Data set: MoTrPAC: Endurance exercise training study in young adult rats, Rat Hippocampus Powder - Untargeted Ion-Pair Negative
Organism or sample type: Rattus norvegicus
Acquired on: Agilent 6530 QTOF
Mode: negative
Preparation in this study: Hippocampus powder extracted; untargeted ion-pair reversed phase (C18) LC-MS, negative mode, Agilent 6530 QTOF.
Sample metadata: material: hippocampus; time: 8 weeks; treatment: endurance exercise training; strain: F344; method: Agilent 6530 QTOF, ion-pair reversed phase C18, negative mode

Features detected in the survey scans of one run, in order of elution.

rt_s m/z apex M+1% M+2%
16 59.015 3.3e3 - -
16 310.202 1.9e3 - -
17 1062.017 5.0e3 31 -
17 119.036 2.9e3 - -
17 1037.931 2.8e3 33 -
18 1062.023 4.3e3 37 -
18 1155.976 3.3e3 - -
22 534.918 1.2e3 - -
22 522.972 1.1e3 - -
25 698.933 1.1e3 - -
30 634.884 1.2e3 - -
32 141.016 1.7e3 - -
33 628.990 1.1e3 - -
35 1040.039 2.2e3 - -
35 416.982 1.3e3 - -
35 628.869 1.1e3 - -
36 622.974 1.0e3 - -
37 604.974 1.0e3 - -
39 594.932 1.1e3 - -
41 552.886 1.3e3 - -
41 532.918 1.0e3 - -
47 217.005 1.0e3 - -
48 674.944 1.1e3 - -
50 440.969 1.0e3 - -
51 381.006 9.9e2 - -
52 550.882 1.1e3 - -
54 574.960 1.4e3 - -
54 558.964 1.1e3 - -
57 116.929 1.8e3 - -
60 587.002 2.4e3 - -
61 684.970 3.9e3 - -
61 644.987 3.8e3 - -
61 1166.933 3.6e3 - -
61 738.924 3.1e3 - -
61 578.958 3.1e3 - -
61 776.923 1.6e3 - -
61 692.913 1.5e3 - -
62 480.982 5.0e3 - -
62 978.894 3.6e3 - -
62 562.985 2.9e3 - -
62 1000.909 2.6e3 - -
62 934.879 2.4e3 - -
62 940.923 1.7e3 - -
66 984.925 2.5e3 - -
66 1133.930 1.6e3 - -
67 772.960 4.4e3 - -
67 741.008 4.2e3 - -
67 1015.949 3.4e3 - -
67 1090.410 3.1e3 60 -
67 496.986 2.5e3 - -
67 1145.890 2.3e3 - -
67 365.054 2.2e3 - -
67 1192.916 1.7e3 - -
68 254.983 5.0e3 - -
68 928.886 4.9e3 - -
68 1064.940 4.9e3 107 69
68 1172.415 4.8e3 - -
68 1137.900 4.6e3 - -
68 1178.902 4.4e3 - -
68 1107.006 4.4e3 - -
68 1129.909 4.4e3 72 -
68 1148.930 4.3e3 - -
68 1195.932 4.2e3 - -
68 1115.435 4.1e3 99 -
68 1163.426 4.0e3 194 -
68 159.000 3.9e3 - -
68 1146.946 3.9e3 - -
68 1082.424 3.6e3 - -
68 1155.434 3.5e3 96 -
68 1097.893 3.4e3 - -
68 1171.413 3.4e3 - -
68 1097.954 3.4e3 - -
68 1066.442 3.3e3 100 -
68 1123.425 3.3e3 160 -
68 982.933 3.1e3 - -
68 1049.959 3.1e3 - -
68 1039.913 3.0e3 89 -
68 934.938 3.0e3 - -
68 950.910 2.9e3 - -
68 748.031 2.8e3 - -
68 1025.442 2.7e3 - -
68 1081.421 2.7e3 - -
68 966.957 2.7e3 - -
68 911.042 2.7e3 - -
68 1033.428 2.7e3 113 -
68 1124.851 2.6e3 - -
68 536.955 2.5e3 - -
68 1024.439 2.3e3 - -
68 1065.442 2.2e3 - -
68 1096.898 2.1e3 - -
68 1041.415 2.1e3 - -
68 1189.424 2.1e3 - -
68 998.914 2.0e3 - -
68 783.059 1.9e3 - -
68 1098.391 1.8e3 - -
68 992.425 1.8e3 - -
68 999.963 1.8e3 - -
68 1016.446 1.7e3 - -
68 1061.025 1.6e3 - -
69 829.039 5.1e3 - -
69 1016.948 4.6e3 - -
69 940.863 4.6e3 - -
69 1080.921 4.5e3 - -
69 981.077 4.3e3 - -
69 942.862 3.9e3 - -
69 1048.900 3.6e3 70 -
69 354.966 3.6e3 - -
69 846.017 3.6e3 - -
69 983.936 3.2e3 - -
69 1107.447 3.0e3 158 -
69 731.054 2.9e3 - -
69 602.987 2.9e3 - -
69 1114.434 2.9e3 - -
69 749.031 2.7e3 - -
69 1038.846 2.6e3 - -
69 1057.447 2.5e3 - -
69 1012.891 1.9e3 - -
69 1125.955 1.5e3 - -
74 325.126 3.7e3 - -
74 316.117 3.1e3 - -
74 361.139 3.0e3 - -
74 573.220 2.3e3 - -
74 127.051 1.6e3 - -
74 472.154 1.4e3 - -
75 792.244 4.6e3 - -
75 410.127 4.6e3 - -
75 271.004 2.8e3 - -
75 549.163 2.2e3 - -
75 528.105 1.9e3 - -
75 614.175 1.4e3 - -
75 864.206 1.2e3 - -
76 660.157 3.7e3 - -
76 917.258 3.4e3 - -
76 459.142 3.0e3 - -
76 884.159 2.5e3 - -
76 679.133 2.4e3 - -
76 596.163 2.1e3 - -
76 278.982 2.0e3 - -
76 521.035 1.2e3 - -
76 766.229 1.2e3 - -
77 374.038 4.4e3 - -
77 364.093 2.1e3 - -
77 331.094 1.7e3 - -
78 507.144 3.7e3 - -
78 982.302 2.8e3 - -
78 851.230 2.7e3 - -
78 993.309 1.1e3 - -
79 601.203 3.8e3 - -
79 513.161 3.5e3 - -
79 470.133 3.0e3 - -
79 1156.400 2.6e3 - -
79 664.304 2.3e3 - -
79 645.250 1.8e3 - -
79 1119.424 1.0e3 - -
80 1047.548 5.1e3 44 -
80 1041.493 5.1e3 65 -
80 1073.393 3.3e3 43 41
80 1193.616 1.9e3 - -
80 1173.064 1.7e3 - -
80 869.395 1.7e3 - -
80 1057.420 1.2e3 - -
80 538.270 1.2e3 - -
80 795.278 1.1e3 - -
81 407.202 2.5e3 - -
81 276.132 2.4e3 - -
81 1079.449 2.2e3 53 -
81 669.339 2.1e3 - -
81 634.232 1.6e3 - -
82 589.262 3.3e3 - -
82 1045.010 3.3e3 33 -
82 487.180 2.7e3 - -
82 726.385 2.1e3 - -
82 464.247 2.1e3 - -
82 277.059 1.8e3 - -
82 539.199 1.6e3 - -
82 283.113 1.2e3 - -
82 628.175 1.1e3 - -
83 796.285 2.1e3 - -
83 169.062 2.1e3 - -
84 313.128 4.3e3 - -
84 1109.495 1.4e3 - -
85 454.145 4.7e3 - -
85 768.281 4.2e3 - -
85 482.129 4.1e3 - -
85 307.074 4.1e3 - -
85 716.286 4.0e3 - -
85 899.351 3.7e3 - -
85 847.356 3.7e3 - -
85 448.093 3.6e3 - -
85 455.087 3.2e3 - -
85 857.304 3.2e3 - -
85 437.075 2.7e3 - -
85 627.263 2.6e3 - -
85 696.220 1.3e3 - -
86 637.212 4.7e3 - -
86 78.960 4.2e3 - -
86 867.254 3.8e3 - -
86 422.050 3.7e3 16 -
86 909.301 3.1e3 - -
86 553.118 3.1e3 - -
86 1008.272 2.7e3 - -
86 1050.321 2.6e3 38 -
86 684.188 2.4e3 - -
86 543.169 2.4e3 - -
86 1040.369 2.3e3 - -
86 242.080 1.9e3 - -
86 905.208 1.6e3 - -
86 931.283 1.4e3 - -
86 961.297 1.3e3 - -
86 847.185 1.2e3 - -
86 879.283 1.2e3 - -
86 951.344 1.1e3 - -
86 800.215 1.0e3 - -
86 895.256 1.0e3 - -
87 919.250 3.8e3 26 -
87 778.231 3.7e3 33 -
87 835.157 3.5e3 - -
87 1018.222 3.2e3 28 -
87 694.139 3.1e3 - -
87 1060.273 2.7e3 - -
87 857.138 2.6e3 - -
87 889.234 2.4e3 32 -
87 506.143 2.1e3 - -
87 617.148 2.0e3 - -
87 748.217 1.8e3 - -
87 976.174 1.8e3 - -
87 716.123 1.6e3 - -
87 774.138 1.6e3 - -
87 1191.331 1.6e3 - -
87 633.122 1.6e3 - -
87 1030.251 1.6e3 45 -
87 1149.289 1.5e3 - -
87 59.014 1.5e3 - -
87 988.210 1.5e3 - -
87 575.099 1.5e3 - -
87 941.231 1.5e3 - -
87 1171.273 1.4e3 - -
87 732.091 1.3e3 - -
87 1102.315 1.2e3 - -
87 863.160 1.1e3 - -
87 1020.142 1.1e3 - -
87 1010.188 1.1e3 - -
88 758.166 3.0e3 24 -
88 899.184 2.9e3 - -
88 1040.205 2.5e3 41 -
88 1181.223 2.2e3 - -
88 1060.265 2.1e3 - -
88 998.157 2.0e3 - -
88 1056.174 1.8e3 - -
88 873.105 1.7e3 - -
88 1197.193 1.4e3 - -
88 927.189 1.2e3 - -
88 1187.245 1.2e3 - -
88 957.203 1.1e3 - -
88 1036.110 1.1e3 - -
88 1117.193 1.1e3 - -
88 1098.221 1.1e3 - -
88 1014.127 1.1e3 - -
88 116.072 1.0e3 - -
89 647.163 3.9e3 38 -
89 915.158 1.8e3 - -
89 1082.251 1.8e3 - -
89 921.164 1.3e3 - -
89 1155.147 1.1e3 - -
89 502.053 1.1e3 - -
89 689.208 1.1e3 - -
89 1078.155 1.1e3 - -
89 1062.187 1.0e3 - -
89 481.992 1.0e3 - -
90 951.182 3.0e3 29 -
90 971.248 2.0e3 - -
90 465.101 1.9e3 40 -
90 1108.173 1.5e3 49 38
90 669.143 1.4e3 - -
90 1139.175 1.2e3 - -
91 627.098 4.7e3 19 -
91 314.029 3.2e3 - -
91 174.041 2.5e3 - -
91 173.010 1.7e3 - -
91 943.073 1.4e3 - -
91 830.229 1.4e3 33 -
91 142.999 1.1e3 - -
91 826.140 1.0e3 - -
91 1148.127 1.0e3 - -
92 1050.155 5.1e3 - -
92 929.201 4.7e3 33 -
92 1070.220 4.2e3 29 -
92 1092.202 2.8e3 44 -
92 643.070 2.7e3 - -
92 810.164 2.1e3 31 -
92 1112.267 1.8e3 - -
92 790.098 1.7e3 - -
92 1130.151 1.7e3 41 -
92 993.228 1.4e3 - -
92 1094.121 1.3e3 - -
92 926.107 1.3e3 - -
92 802.058 1.1e3 - -
92 1134.253 1.1e3 - -
93 444.032 5.0e3 - -
93 768.117 4.8e3 23 17
93 784.088 3.4e3 24 -
93 1169.191 3.4e3 39 -
93 746.135 2.9e3 - -
93 967.154 2.5e3 - -
93 1066.123 2.4e3 50 -
93 563.069 2.0e3 - -
93 931.119 1.9e3 33 -
93 1114.183 1.3e3 - -
93 826.133 1.2e3 - -
93 222.015 1.1e3 - -
94 867.089 4.1e3 24 -
94 1149.126 3.3e3 33 -
94 1127.145 2.6e3 - -
94 1171.110 2.2e3 - -
94 318.987 1.7e3 - -
94 989.134 1.2e3 - -
94 1144.030 1.1e3 - -
94 901.027 1.0e3 - -
94 704.088 4.2e3 19 -
94 1191.174 4.1e3 35 17
94 986.125 3.8e3 - -
94 925.105 3.0e3 - -
94 239.938 2.5e3 - -
94 742.040 2.5e3 - -
94 883.060 2.3e3 36 -
94 1072.136 2.1e3 42 -
94 1110.089 1.8e3 - -
94 1084.090 1.2e3 - -
95 585.051 3.3e3 27 -
95 726.070 3.0e3 - -
95 460.004 2.6e3 - -
95 905.041 2.2e3 - -
95 748.053 1.9e3 - -
95 965.058 1.4e3 - -
95 1193.092 1.2e3 - -
95 973.164 1.0e3 - -
96 303.013 3.9e3 - -
96 1008.108 3.4e3 24 -
96 601.022 3.3e3 - -
96 1088.107 3.0e3 27 30
96 1046.059 2.4e3 40 -
96 764.023 2.4e3 - -
96 1024.076 2.2e3 - -
96 1030.089 2.0e3 - -
96 1106.076 1.7e3 - -
96 1165.097 1.7e3 56 -
96 806.070 1.6e3 - -
96 1051.154 1.2e3 52 -
96 1042.047 1.1e3 - -
96 1128.142 1.1e3 - -
96 779.995 1.0e3 - -
97 947.088 2.7e3 - -
97 607.034 2.5e3 - -
97 1187.081 2.4e3 - -
97 1062.025 1.3e3 - -
97 953.099 1.2e3 - -
97 911.054 1.1e3 - -
97 923.007 1.1e3 - -
97 1064.028 1.1e3 - -
97 985.038 9.9e2 - -
98 623.004 2.1e3 - -
98 889.071 2.0e3 - -
98 481.988 1.6e3 - -
98 1052.071 1.3e3 - -
98 921.012 1.1e3 - -
98 542.004 1.0e3 - -
99 1068.043 2.1e3 - -
99 486.079 1.8e3 - -
99 927.023 1.7e3 28 -
99 649.081 1.5e3 - -
99 942.996 1.4e3 - -
99 1084.010 1.2e3 - -
99 801.975 1.2e3 - -
99 1166.005 1.1e3 - -
99 1105.993 1.0e3 - -
100 383.097 2.2e3 - -
100 786.004 1.9e3 - -
100 644.988 1.6e3 - -
100 969.070 1.3e3 - -
100 770.034 1.3e3 - -
100 1090.020 1.2e3 - -
100 812.080 1.2e3 - -
100 991.049 1.1e3 - -
100 1003.011 1.0e3 - -
101 466.014 2.0e3 - -
101 59.015 1.1e3 - -
101 949.005 1.0e3 - -
101 823.960 1.0e3 - -
103 629.016 1.3e3 - -
103 986.953 1.0e3 - -
103 807.987 9.8e2 - -
104 956.972 9.9e2 - -
105 957.968 1.1e3 - -
105 491.015 1.1e3 - -
106 243.063 1.8e3 - -
106 375.134 1.1e3 - -
106 311.044 1.0e3 - -
107 148.044 2.9e3 - -
107 1041.041 1.2e3 - -
108 111.020 1.8e3 - -
